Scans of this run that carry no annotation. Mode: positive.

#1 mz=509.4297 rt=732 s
	123.0575 [32]
	154.0686 [230]
	356.2278 [999]
	357.2970 [48]
	449.1906 [28]
	460.1243 [64]
	478.3014 [252]
	491.3973 [48]
	492.4876 [20]

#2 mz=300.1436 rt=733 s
	86.0936 [93]
	95.0984 [77]
	106.1118 [275]
	112.1255 [45]
	114.0986 [133]
	134.9522 [215]
	151.1421 [102]
	154.0347 [123]
	163.8927 [76]
	168.1157 [188]
	183.2033 [146]
	199.1718 [201]
	232.1880 [96]
	235.2092 [286]
	237.9124 [71]
	240.0871 [332]
	241.0105 [999]
	242.0270 [150]
	242.9959 [163]
	244.2181 [355]
	245.2312 [99]
	254.1814 [160]
	255.2009 [107]
	258.2288 [280]
	272.0818 [123]
	282.1526 [736]
	283.2181 [995]

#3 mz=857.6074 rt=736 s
	255.2681 [99]
	429.3758 [350]
	521.2802 [100]
	540.4435 [102]
	597.4438 [92]
	615.3777 [220]
	638.5562 [110]
	643.3627 [306]
	673.8956 [158]
	684.4711 [156]
	712.6290 [102]
	714.3141 [293]
	715.2800 [117]
	716.2704 [104]
	721.0952 [163]
	736.5831 [94]
	737.3809 [102]
	739.1457 [153]
	740.6225 [380]
	741.4001 [342]
	744.4309 [111]
	771.6905 [109]
	772.4974 [403]
	773.4087 [166]
	775.3552 [263]
	797.4791 [681]
	798.5088 [809]
	799.5626 [999]
	800.4356 [383]
	809.6361 [146]
	821.4481 [558]
	825.7828 [153]
	839.4608 [356]
	840.6140 [129]
	841.2472 [97]
	849.7422 [135]

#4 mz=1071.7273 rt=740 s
	450.4852 [83]
	490.9651 [164]
	520.2476 [108]
	557.4132 [357]
	651.3130 [98]
	788.4658 [147]
	789.3372 [186]
	826.0888 [106]
	850.6147 [197]
	895.7289 [160]
	928.1189 [202]
	929.6409 [148]
	935.4236 [91]
	942.7429 [184]
	950.3904 [174]
	951.4052 [530]
	953.2455 [177]
	954.2730 [248]
	955.6415 [169]
	956.5612 [377]
	973.2564 [90]
	985.5608 [547]
	986.3549 [767]
	987.1779 [198]
	997.5530 [98]
	999.4853 [387]
	1009.5621 [211]
	1010.9800 [408]
	1012.9456 [107]
	1013.8206 [999]
	1014.6565 [507]
	1021.7653 [239]
	1027.9941 [80]
	1029.1113 [91]
	1033.4277 [99]
	1053.2351 [268]

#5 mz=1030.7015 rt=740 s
	101.0593 [116]
	111.0437 [320]
	129.0544 [264]
	147.0649 [27]
	179.1064 [64]
	197.1169 [147]
	215.1274 [911]
	283.1891 [80]
	301.2008 [26]
	327.2523 [999]
	343.1763 [38]
	411.2374 [66]
	429.2477 [554]
	539.2863 [25]
	541.3721 [304]
	557.2959 [52]
	643.3691 [61]
	669.4271 [22]
	755.4945 [107]
	771.4156 [20]

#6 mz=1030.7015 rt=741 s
	327.1760 [308]
	343.1600 [22]
	429.1862 [189]
	541.2697 [658]
	557.2014 [277]
	559.3459 [23]
	643.3103 [138]
	669.3655 [154]
	753.3404 [48]
	755.4039 [999]
	756.0395 [22]
	771.2994 [535]
	773.4491 [65]
	865.3924 [197]
	883.3850 [384]
	901.4708 [54]
	945.5475 [21]
	972.5775 [20]
	1012.8005 [92]
	1013.5571 [315]

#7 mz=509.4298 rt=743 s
	123.0307 [37]
	154.0272 [244]
	356.2264 [999]
	357.2782 [47]
	449.3438 [25]
	478.3263 [253]
	491.4206 [59]

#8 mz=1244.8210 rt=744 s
	101.0594 [147]
	111.0438 [436]
	129.0545 [322]
	147.0652 [42]
	179.1064 [85]
	197.1169 [217]
	215.1275 [999]
	221.0811 [26]
	283.1897 [122]
	301.2003 [33]
	307.1540 [25]
	325.1628 [31]
	327.2524 [897]
	343.1749 [50]
	411.2371 [95]
	429.2477 [708]
	497.3112 [25]
	539.2837 [73]
	541.3725 [310]
	557.2959 [86]
	625.3594 [26]
	643.3671 [128]
	669.4198 [26]
	753.4057 [27]
	755.4946 [95]
	771.4105 [22]
	969.6135 [32]

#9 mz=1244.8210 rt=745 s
	327.2013 [257]
	411.2712 [23]
	429.2106 [195]
	541.2955 [527]
	557.2314 [179]
	625.3763 [26]
	643.4114 [301]
	669.3691 [56]
	753.3353 [76]
	755.4454 [983]
	771.3574 [337]
	773.4639 [21]
	857.5236 [226]
	865.3644 [99]
	883.5131 [248]
	967.4707 [90]
	969.5587 [999]
	985.4106 [515]
	987.5159 [55]
	1079.4917 [210]
	1097.5449 [409]
	1115.4856 [42]
	1227.5481 [219]

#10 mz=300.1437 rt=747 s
	82.9458 [77]
	100.1221 [190]
	106.1395 [368]
	111.0816 [147]
	143.1139 [65]
	156.1398 [236]
	184.2044 [134]
	199.1599 [438]
	214.9304 [242]
	231.2173 [174]
	240.1693 [303]
	242.0405 [67]
	244.0991 [125]
	254.2413 [562]
	257.1779 [311]
	258.0884 [81]
	258.9066 [326]
	264.2561 [209]
	265.2721 [190]
	270.2558 [231]
	282.2714 [999]
	283.2642 [559]

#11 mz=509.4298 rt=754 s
	123.0270 [30]
	154.0312 [309]
	356.2593 [999]
	357.2009 [36]
	449.1466 [21]
	451.1383 [22]
	478.2956 [330]
	491.2972 [53]
	492.3087 [30]

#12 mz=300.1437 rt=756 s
	80.9907 [311]
	106.1124 [105]
	199.1539 [42]
	224.9179 [141]
	238.2262 [273]
	247.2005 [42]
	257.1653 [74]
	272.3137 [121]
	282.3049 [132]
	283.3411 [999]

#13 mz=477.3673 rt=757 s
	122.9757 [29]
	133.0890 [37]
	185.1768 [26]
	291.2041 [27]
	325.2702 [26]
	342.0250 [20]
	342.9107 [49]
	349.4055 [35]
	356.2045 [45]
	377.3823 [25]
	392.7077 [73]
	395.1703 [40]
	414.1256 [23]
	415.4977 [24]
	417.2986 [92]
	418.4397 [24]
	419.0781 [124]
	420.2838 [41]
	439.1735 [52]
	441.3316 [36]
	445.4928 [22]
	459.3364 [250]
	460.2903 [999]
	471.0808 [49]

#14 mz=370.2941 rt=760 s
	79.0514 [31]
	81.0599 [88]
	95.0872 [27]
	98.0447 [61]
	119.0098 [24]
	123.0397 [999]
	154.1058 [349]
	199.1284 [210]
	205.1786 [22]
	217.1746 [97]
	292.0845 [29]
	311.1480 [42]
	339.1405 [95]

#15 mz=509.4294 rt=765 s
	122.9879 [24]
	154.0767 [229]
	155.0655 [23]
	356.2633 [999]
	357.3166 [44]
	449.2309 [36]
	478.3635 [325]
	491.3823 [40]
	492.4849 [75]

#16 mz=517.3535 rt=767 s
	146.9936 [34]
	149.0632 [26]
	151.0889 [26]
	171.0524 [37]
	235.1027 [66]
	325.2762 [28]
	331.0612 [999]
	332.1148 [85]
	341.3527 [31]
	349.2493 [130]
	359.2505 [82]
	373.0613 [57]
	375.0203 [36]
	378.1480 [83]
	380.8116 [56]
	389.3800 [40]
	391.0951 [351]
	392.2278 [27]
	397.1692 [46]
	399.3409 [50]
	401.1991 [103]
	419.4677 [43]
	422.9802 [45]
	431.9790 [118]
	449.3213 [35]
	457.1672 [102]
	459.0998 [143]
	467.3507 [280]
	469.1580 [40]
	473.1983 [69]
	481.4584 [76]
	485.2232 [49]
	489.3699 [58]
	499.3176 [943]
	500.3343 [57]
	508.9920 [49]

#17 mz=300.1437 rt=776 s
	98.0642 [35]
	100.0736 [194]
	102.0750 [102]
	162.8535 [65]
	184.8587 [51]
	192.2348 [58]
	199.2270 [175]
	214.8940 [91]
	224.1149 [41]
	239.9828 [180]
	241.1675 [203]
	242.0483 [84]
	245.0596 [36]
	264.0665 [116]
	268.2854 [41]
	282.1687 [276]
	283.2045 [999]

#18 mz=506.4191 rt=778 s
	419.2268 [999]
	420.8601 [37]
	421.9594 [25]
	445.0430 [30]
	446.1619 [22]
	471.2832 [26]
	488.3068 [158]
	489.2595 [28]
	497.8559 [24]

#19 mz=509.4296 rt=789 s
	122.9964 [41]
	154.0510 [344]
	356.1960 [999]
	357.2177 [35]
	449.3229 [27]
	478.4130 [306]
	479.3469 [60]
	491.3948 [47]
	492.4688 [138]

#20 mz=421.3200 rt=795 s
	85.0569 [499]
	86.1208 [254]
	87.0976 [30]
	127.0559 [999]
	128.0497 [748]
	129.0416 [153]
	148.9401 [172]
	149.9495 [211]
	151.0267 [86]
	167.0307 [28]
	167.8923 [33]
	239.1543 [20]
	275.3127 [345]
	276.2079 [791]
	277.1526 [844]
	293.1992 [115]
	294.2129 [510]
	295.1474 [564]
	295.7580 [23]
	379.2785 [30]
	402.7411 [26]
	403.4752 [85]
	404.3189 [22]
	421.3251 [77]

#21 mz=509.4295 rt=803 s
	123.0676 [25]
	154.1544 [291]
	356.2701 [999]
	357.2794 [42]
	478.3562 [314]
	491.3958 [30]
	492.4073 [41]

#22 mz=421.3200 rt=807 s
	96.8998 [37]
	118.9858 [39]
	140.0204 [43]
	143.9296 [34]
	146.9815 [140]
	149.0230 [999]
	150.0265 [728]
	151.0276 [329]
	191.9148 [36]
	217.1587 [117]
	221.0542 [51]
	253.3159 [30]
	256.0244 [40]
	276.8893 [37]
	321.1424 [262]
	340.9165 [47]

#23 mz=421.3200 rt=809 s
	72.0898 [58]
	86.0410 [183]
	127.0442 [842]
	128.0762 [650]
	129.0612 [154]
	148.9788 [248]
	149.9397 [221]
	151.0362 [174]
	217.2129 [52]
	273.7689 [29]
	275.0864 [395]
	276.1519 [955]
	277.1324 [999]
	293.1319 [99]
	294.1353 [339]
	295.1405 [314]
	339.0486 [23]
	361.2231 [21]
	403.4133 [107]

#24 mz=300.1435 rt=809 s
	81.0327 [40]
	87.9857 [89]
	124.0407 [56]
	151.0259 [31]
	165.1709 [50]
	178.0264 [51]
	184.9348 [78]
	199.0688 [26]
	207.1428 [48]
	207.7927 [139]
	218.0604 [186]
	225.1992 [65]
	240.0052 [109]
	241.2282 [55]
	242.2778 [57]
	254.3199 [35]
	257.8222 [31]
	265.1601 [103]
	276.8353 [52]
	281.3391 [56]
	282.2053 [501]
	283.1705 [999]

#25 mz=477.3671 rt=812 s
	123.0338 [240]
	145.0565 [76]
	155.0120 [81]
	197.9794 [117]
	287.3154 [75]
	305.2415 [48]
	313.3014 [163]
	317.2433 [130]
	321.2435 [147]
	326.2538 [168]
	337.0870 [722]
	338.3356 [277]
	340.8500 [59]
	344.9961 [121]
	346.3453 [183]
	354.3355 [203]
	357.1496 [181]
	359.1526 [133]
	361.4398 [367]
	392.4585 [93]
	408.1694 [85]
	417.2236 [487]
	418.7917 [466]
	419.4164 [432]
	421.2139 [126]
	426.9920 [240]
	432.4565 [93]
	436.2047 [80]
	441.4049 [119]
	442.2665 [78]
	446.2741 [153]
	447.4933 [94]
	459.3786 [771]
	460.3705 [999]

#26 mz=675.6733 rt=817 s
	124.9996 [23]
	184.0731 [999]
	185.0768 [291]
	186.0776 [122]
	338.3407 [26]

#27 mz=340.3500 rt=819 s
	97.0588 [28]
	111.0238 [30]
	136.0372 [22]
	163.1025 [23]
	164.0815 [27]
	213.1697 [24]
	227.2076 [24]
	241.2710 [21]
	242.2859 [23]
	256.3220 [21]
	269.2748 [22]
	284.3327 [22]
	303.2895 [33]
	304.3509 [71]
	305.2928 [518]
	322.3087 [138]
	323.3170 [999]
	340.3460 [32]

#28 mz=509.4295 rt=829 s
	123.0448 [32]
	154.1457 [302]
	356.2429 [999]
	357.1655 [26]
	449.2295 [23]
	478.3447 [296]
	479.4559 [28]
	491.3949 [27]

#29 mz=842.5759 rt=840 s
	225.0298 [32]
	292.7819 [103]
	410.0891 [65]
	422.7764 [38]
	423.7620 [72]
	442.1439 [88]
	485.4104 [116]
	511.3305 [61]
	621.3398 [42]
	647.0320 [26]
	657.7037 [77]
	702.3327 [99]
	722.5954 [111]
	724.2422 [30]
	726.2296 [79]
	727.5927 [36]
	739.3596 [72]
	757.4929 [999]
	761.8306 [77]
	762.4735 [107]
	766.5978 [55]
	771.3264 [38]
	783.3942 [334]
	784.4275 [218]
	785.2339 [45]
	786.2958 [84]
	796.5042 [106]
	798.4047 [164]
	808.1937 [39]
	810.6052 [127]
	824.3901 [198]
	840.2557 [30]

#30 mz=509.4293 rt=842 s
	123.0850 [33]
	154.0811 [254]
	356.2362 [999]
	357.2173 [30]
	478.3317 [292]
	491.1474 [45]

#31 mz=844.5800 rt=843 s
	184.0755 [239]
	256.2932 [124]
	264.1495 [257]
	283.1027 [185]
	353.0302 [92]
	355.3232 [123]
	426.0254 [307]
	502.4803 [197]
	503.2565 [66]
	520.4034 [92]
	525.4963 [184]
	534.2855 [109]
	562.4438 [107]
	576.3813 [73]
	618.3796 [78]
	626.0385 [78]
	647.2433 [104]
	661.3514 [128]
	725.3514 [105]
	726.5132 [142]
	728.3105 [97]
	729.1812 [219]
	730.6692 [150]
	731.5980 [97]
	759.5421 [296]
	760.4291 [95]
	764.4792 [250]
	768.5903 [66]
	784.4326 [245]
	785.3399 [197]
	786.5333 [999]
	787.3677 [144]
	804.6044 [94]
	825.3459 [96]
	826.4670 [278]
	827.6655 [137]

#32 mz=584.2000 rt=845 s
	237.0791 [999]
	238.0796 [322]
	239.0756 [555]
	311.0974 [49]
	312.0981 [24]
	313.0954 [56]

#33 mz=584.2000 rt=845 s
	237.0700 [231]
	238.0816 [87]
	239.0668 [161]
	311.1710 [21]
	313.1981 [31]
	371.0975 [25]
	373.1608 [54]
	534.2440 [103]
	535.1155 [999]

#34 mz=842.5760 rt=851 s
	183.9063 [537]
	422.8663 [227]
	461.1379 [160]
	481.4565 [214]
	560.4435 [124]
	585.2501 [344]
	632.6463 [117]
	678.9537 [408]
	688.4060 [378]
	697.0724 [255]
	699.4097 [225]
	701.0938 [107]
	706.0818 [69]
	710.3673 [195]
	722.6356 [969]
	724.3403 [999]
	737.3593 [244]
	744.4689 [140]
	757.6465 [338]
	759.9863 [263]
	761.1488 [110]
	762.5270 [770]
	782.2734 [931]
	783.3355 [895]
	785.0334 [251]
	789.3593 [68]
	792.1836 [175]
	799.2808 [297]
	806.7822 [540]
	811.7593 [457]
	824.4758 [657]
	833.2540 [784]

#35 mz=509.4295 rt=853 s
	123.0924 [31]
	154.0909 [301]
	356.2836 [999]
	357.2726 [43]
	451.0284 [21]
	478.3668 [286]
	479.4526 [31]
	491.4760 [33]

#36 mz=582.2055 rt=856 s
	236.9928 [480]
	311.0334 [67]
	371.1055 [82]
	532.4626 [118]
	533.0728 [999]

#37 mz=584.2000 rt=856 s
	236.9883 [194]
	237.9987 [69]
	239.0193 [169]
	371.1523 [42]
	373.1093 [40]
	533.4072 [24]
	534.9884 [999]
	566.3968 [23]
	567.3105 [55]

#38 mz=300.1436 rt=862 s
	87.9774 [94]
	106.1377 [152]
	129.9072 [142]
	142.9399 [152]
	163.1248 [75]
	164.8609 [67]
	168.1580 [170]
	173.1839 [77]
	176.9754 [146]
	199.0606 [295]
	200.2256 [200]
	212.1772 [185]
	214.2309 [224]
	214.9317 [97]
	216.0092 [98]
	217.9836 [65]
	240.1155 [552]
	241.2696 [310]
	245.2960 [148]
	257.2023 [879]
	258.0457 [106]
	282.2703 [253]
	283.1847 [999]

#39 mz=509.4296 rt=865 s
	123.0640 [36]
	154.0674 [312]
	356.2919 [999]
	357.3654 [79]
	449.4484 [32]
	453.4011 [22]
	478.3933 [346]
	479.4038 [26]
	491.5008 [33]
	492.5285 [28]

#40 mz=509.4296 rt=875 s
	123.1359 [34]
	154.1244 [296]
	356.2762 [999]
	357.1461 [40]
	478.3793 [345]
	479.4259 [22]
	491.4261 [28]

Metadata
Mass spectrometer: LTQ Velos ETD
This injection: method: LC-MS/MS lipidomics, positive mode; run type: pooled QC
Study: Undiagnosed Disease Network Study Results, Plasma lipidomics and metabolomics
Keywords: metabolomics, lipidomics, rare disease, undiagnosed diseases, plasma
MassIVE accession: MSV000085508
